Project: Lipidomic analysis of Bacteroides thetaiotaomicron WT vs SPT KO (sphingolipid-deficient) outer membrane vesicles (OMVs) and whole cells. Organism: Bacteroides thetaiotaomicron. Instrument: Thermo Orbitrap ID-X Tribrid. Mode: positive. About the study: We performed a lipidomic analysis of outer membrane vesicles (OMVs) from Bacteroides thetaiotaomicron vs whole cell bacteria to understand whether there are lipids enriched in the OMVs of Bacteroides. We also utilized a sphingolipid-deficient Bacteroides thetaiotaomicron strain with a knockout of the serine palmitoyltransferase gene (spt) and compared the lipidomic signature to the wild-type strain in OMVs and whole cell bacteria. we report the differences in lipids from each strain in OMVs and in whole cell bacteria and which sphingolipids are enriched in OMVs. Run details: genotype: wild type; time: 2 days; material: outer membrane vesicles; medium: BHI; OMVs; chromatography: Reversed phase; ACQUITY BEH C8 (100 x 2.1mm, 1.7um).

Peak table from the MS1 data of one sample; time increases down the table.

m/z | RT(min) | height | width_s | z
444.264 | 0.37 | 8.1e4 | 2 | 2
265.239 | 0.42 | 1.3e5 | 2 | -
289.176 | 0.42 | 6.2e4 | 2 | -
533.298 | 0.43 | 9.5e4 | 2 | -
860.366 | 0.44 | 1.1e5 | 2 | -
302.938 | 0.44 | 8.6e4 | 2 | -
962.825 | 0.44 | 7.0e4 | 3 | -
288.922 | 0.44 | 6.2e4 | 2 | -
270.156 | 0.44 | 2.1e5 | 1 | -
382.767 | 0.45 | 2.8e5 | 1 | -
440.726 | 0.45 | 2.6e5 | 1 | -
264.853 | 0.45 | 2.2e5 | 1 | -
266.850 | 0.45 | 2.0e5 | 1 | -
380.770 | 0.45 | 1.8e5 | 1 | -
902.354 | 0.45 | 1.8e5 | 2 | -
384.764 | 0.45 | 1.7e5 | 1 | -
914.334 | 0.45 | 9.2e4 | 2 | -
894.363 | 0.45 | 7.5e4 | 2 | -
760.624 | 0.46 | 4.0e5 | 1 | -
764.619 | 0.46 | 3.9e5 | 1 | -
759.663 | 0.46 | 3.4e5 | 1 | -
755.669 | 0.46 | 3.3e5 | 1 | -
752.711 | 0.46 | 2.8e5 | 1 | -
198.862 | 0.46 | 2.6e5 | 2 | -
750.714 | 0.46 | 2.2e5 | 1 | -
754.708 | 0.46 | 2.2e5 | 1 | -
766.616 | 0.46 | 2.2e5 | 1 | -
763.583 | 0.46 | 2.1e5 | 1 | -
758.627 | 0.46 | 2.0e5 | 1 | -
761.660 | 0.46 | 2.0e5 | 1 | -
753.672 | 0.46 | 1.8e5 | 1 | -
756.705 | 0.46 | 1.2e5 | 1 | -
748.716 | 0.46 | 1.1e5 | 2 | -
749.752 | 0.46 | 1.1e5 | 2 | -
745.758 | 0.46 | 1.1e5 | 2 | -
781.554 | 0.46 | 1.1e5 | 1 | -
543.656 | 0.46 | 1.1e5 | 1 | -
747.755 | 0.46 | 1.1e5 | 2 | -
768.612 | 0.46 | 9.6e4 | 1 | -
538.700 | 0.46 | 9.3e4 | 1 | -
545.653 | 0.46 | 9.0e4 | 1 | -
776.598 | 0.46 | 8.6e4 | 1 | -
485.697 | 0.46 | 8.6e4 | 2 | -
483.700 | 0.46 | 8.5e4 | 2 | -
541.659 | 0.46 | 8.4e4 | 1 | -
601.615 | 0.46 | 7.7e4 | 1 | -
480.742 | 0.46 | 7.7e4 | 1 | -
540.697 | 0.46 | 7.7e4 | 1 | -
536.703 | 0.46 | 7.5e4 | 1 | -
773.640 | 0.46 | 7.3e4 | 1 | -
763.657 | 0.46 | 7.0e4 | 1 | -
780.592 | 0.46 | 6.7e4 | 1 | -
603.612 | 0.46 | 6.7e4 | 1 | -
771.643 | 0.46 | 5.9e4 | 1 | -
782.589 | 0.46 | 5.9e4 | 1 | -
775.637 | 0.46 | 5.4e4 | 1 | -
598.656 | 0.46 | 5.3e4 | 1 | -
235.119 | 0.48 | 1.2e5 | 2 | -
254.161 | 0.49 | 1.1e5 | 4 | 1
288.203 | 0.59 | 1.0e5 | 3 | 1
415.254 | 0.62 | 3.6e5 | 1 | 1
371.228 | 0.62 | 2.7e5 | 2 | -
344.228 | 0.62 | 2.7e5 | 2 | -
636.344 | 0.62 | 2.5e5 | 1 | 1
533.287 | 0.62 | 2.3e5 | 2 | -
509.220 | 0.62 | 2.1e5 | 2 | -
446.260 | 0.62 | 2.1e5 | 2 | -
459.280 | 0.62 | 1.9e5 | 1 | 1
239.149 | 0.62 | 1.9e5 | 2 | -
421.168 | 0.62 | 1.8e5 | 2 | -
474.255 | 0.62 | 1.7e5 | 1 | -
518.281 | 0.62 | 1.7e5 | 1 | 1
283.175 | 0.62 | 1.7e5 | 2 | -
377.142 | 0.62 | 1.7e5 | 2 | -
262.201 | 0.62 | 1.4e5 | 2 | -
327.201 | 0.62 | 1.4e5 | 2 | -
244.154 | 0.62 | 1.2e5 | 2 | -
402.233 | 0.62 | 1.2e5 | 1 | -
622.364 | 0.62 | 1.1e5 | 2 | 1
444.244 | 0.62 | 1.1e5 | 2 | -
333.116 | 0.62 | 1.1e5 | 2 | -
481.262 | 0.62 | 9.1e4 | 1 | -
400.218 | 0.62 | 8.4e4 | 2 | -
328.160 | 0.62 | 8.2e4 | 2 | -
430.228 | 0.62 | 7.7e4 | 1 | -
503.306 | 0.62 | 7.6e4 | 2 | 1
317.121 | 0.62 | 7.5e4 | 1 | -
261.131 | 0.62 | 7.5e4 | 2 | -
525.288 | 0.62 | 6.9e4 | 2 | 1
437.236 | 0.62 | 6.9e4 | 1 | -
270.192 | 0.62 | 6.7e4 | 2 | -
262.165 | 0.62 | 6.5e4 | 1 | -
290.232 | 0.62 | 6.2e4 | 2 | -
506.317 | 0.62 | 6.1e4 | 1 | -
680.370 | 0.62 | 5.8e4 | 2 | -
355.160 | 0.62 | 5.7e4 | 2 | -
550.343 | 0.62 | 5.7e4 | 2 | -
232.144 | 0.62 | 5.6e4 | 2 | -
318.675 | 0.62 | 5.6e4 | 1 | -
242.211 | 0.62 | 5.4e4 | 3 | -
232.191 | 0.62 | 5.3e4 | 2 | -
349.202 | 0.62 | 5.3e4 | 1 | -
327.189 | 0.62 | 5.2e4 | 1 | -
340.689 | 0.62 | 5.2e4 | 1 | -
262.097 | 0.63 | 3.9e5 | 2 | 1
488.270 | 0.63 | 1.5e5 | 2 | -
532.296 | 0.63 | 1.2e5 | 3 | 1
562.307 | 0.63 | 1.1e5 | 2 | 1
652.412 | 0.64 | 2.3e5 | 2 | 1
288.217 | 0.64 | 1.5e5 | 3 | 1
294.227 | 0.64 | 1.4e5 | 2 | 1
320.243 | 0.64 | 9.5e4 | 3 | -
292.248 | 0.64 | 5.7e4 | 7 | 1
302.232 | 0.64 | 5.2e4 | 2 | -
576.323 | 0.64 | 5.5e4 | 2 | 1
696.438 | 0.66 | 7.8e4 | 3 | 1
224.128 | 0.71 | 1.5e5 | 108 | -
222.112 | 1.36 | 5.2e4 | 194 | -
262.097 | 2.03 | 6.0e4 | 10 | 1
372.187 | 2.24 | 7.6e4 | 27 | -
416.213 | 2.32 | 1.2e5 | 21 | 1
264.217 | 2.32 | 7.5e4 | 34 | -
460.239 | 2.38 | 1.4e5 | 19 | 1
278.233 | 2.39 | 3.7e5 | 29 | 1
228.196 | 2.41 | 1.1e5 | 24 | 1
388.254 | 2.41 | 5.7e4 | 18 | -
224.128 | 2.43 | 1.5e5 | 40 | -
504.265 | 2.44 | 2.0e5 | 15 | 1
490.286 | 2.47 | 6.3e4 | 13 | 1
432.280 | 2.49 | 1.5e5 | 15 | 1
548.291 | 2.50 | 1.8e5 | 10 | -
534.312 | 2.55 | 9.0e4 | 9 | 1
476.307 | 2.57 | 2.6e5 | 10 | 1
260.222 | 2.57 | 2.4e5 | 41 | -
489.315 | 2.57 | 6.1e4 | 4 | 2
592.318 | 2.57 | 9.1e4 | 6 | 1
520.333 | 2.61 | 3.4e5 | 6 | 1
578.338 | 2.61 | 6.3e4 | 5 | 1
511.328 | 2.64 | 5.0e4 | 3 | 2
292.248 | 2.66 | 1.8e5 | 16 | -
467.301 | 2.68 | 5.1e4 | 7 | 2
564.359 | 2.69 | 3.1e5 | 4 | 1
274.238 | 2.69 | 3.7e5 | 14 | -
256.227 | 2.71 | 1.3e5 | 9 | 1
288.253 | 2.71 | 1.1e5 | 10 | 1
306.264 | 2.72 | 3.5e5 | 10 | 1
275.241 | 2.72 | 6.4e4 | 12 | -
226.141 | 2.73 | 5.6e4 | 17 | -
608.385 | 2.74 | 1.7e5 | 3 | 1
489.315 | 2.74 | 6.8e4 | 6 | 2
652.412 | 2.79 | 1.0e5 | 2 | 1
696.438 | 2.84 | 7.3e4 | 2 | 1
286.238 | 2.86 | 1.1e5 | 11 | -
321.131 | 2.87 | 1.8e5 | 11 | 1
256.227 | 2.91 | 1.7e5 | 5 | 1
274.238 | 2.92 | 3.8e5 | 5 | 1
318.264 | 2.93 | 1.6e5 | 10 | -
362.186 | 2.96 | 7.2e4 | 2 | 1
224.128 | 2.97 | 1.3e5 | 5 | -
445.288 | 2.97 | 6.7e4 | 2 | 2
467.301 | 2.99 | 1.0e5 | 2 | 2
243.120 | 3.00 | 2.4e5 | 4 | 1
489.315 | 3.02 | 1.0e5 | 2 | 2
398.239 | 3.02 | 5.7e4 | 7 | 1
318.264 | 3.03 | 1.6e5 | 3 | 1
224.128 | 3.04 | 1.3e5 | 4 | -
302.269 | 3.04 | 1.9e5 | 4 | 1
511.327 | 3.04 | 9.0e4 | 2 | 2
270.243 | 3.05 | 2.4e5 | 4 | 1
345.188 | 3.05 | 5.4e4 | 8 | 1
323.206 | 3.06 | 2.1e5 | 8 | 1
224.128 | 3.10 | 1.3e5 | 46 | -
520.349 | 3.11 | 1.1e5 | 2 | 1
384.259 | 3.11 | 9.0e4 | 5 | 1
304.248 | 3.12 | 5.3e4 | 4 | 1
270.243 | 3.13 | 1.5e5 | 3 | 1
302.269 | 3.13 | 1.2e5 | 3 | 1
367.233 | 3.13 | 7.6e4 | 5 | 1
331.209 | 3.13 | 7.0e4 | 6 | 1
243.120 | 3.14 | 2.6e5 | 2 | 1
336.274 | 3.15 | 6.7e4 | 2 | -
456.280 | 3.15 | 5.0e4 | 4 | 1
332.279 | 3.16 | 9.6e4 | 3 | 1
254.173 | 3.16 | 2.0e5 | 7 | 1
257.136 | 3.16 | 8.6e4 | 2 | -
222.146 | 3.16 | 7.1e4 | 7 | 1
412.254 | 3.18 | 5.4e4 | 3 | 1
500.307 | 3.19 | 5.2e4 | 4 | 1
303.120 | 3.19 | 1.5e5 | 3 | 1
433.207 | 3.21 | 3.1e5 | 2 | 1
455.189 | 3.21 | 1.4e5 | 2 | 1
420.259 | 3.21 | 5.5e4 | 3 | 1
388.235 | 3.23 | 1.4e5 | 2 | 1
310.231 | 3.23 | 7.6e4 | 3 | -
410.216 | 3.23 | 5.7e4 | 2 | -
254.223 | 3.23 | 1.1e5 | 5 | 1
236.168 | 3.23 | 5.9e4 | 16 | -
442.301 | 3.24 | 1.6e5 | 3 | 1
470.296 | 3.24 | 6.8e4 | 2 | 1
466.228 | 3.25 | 1.5e5 | 2 | 1
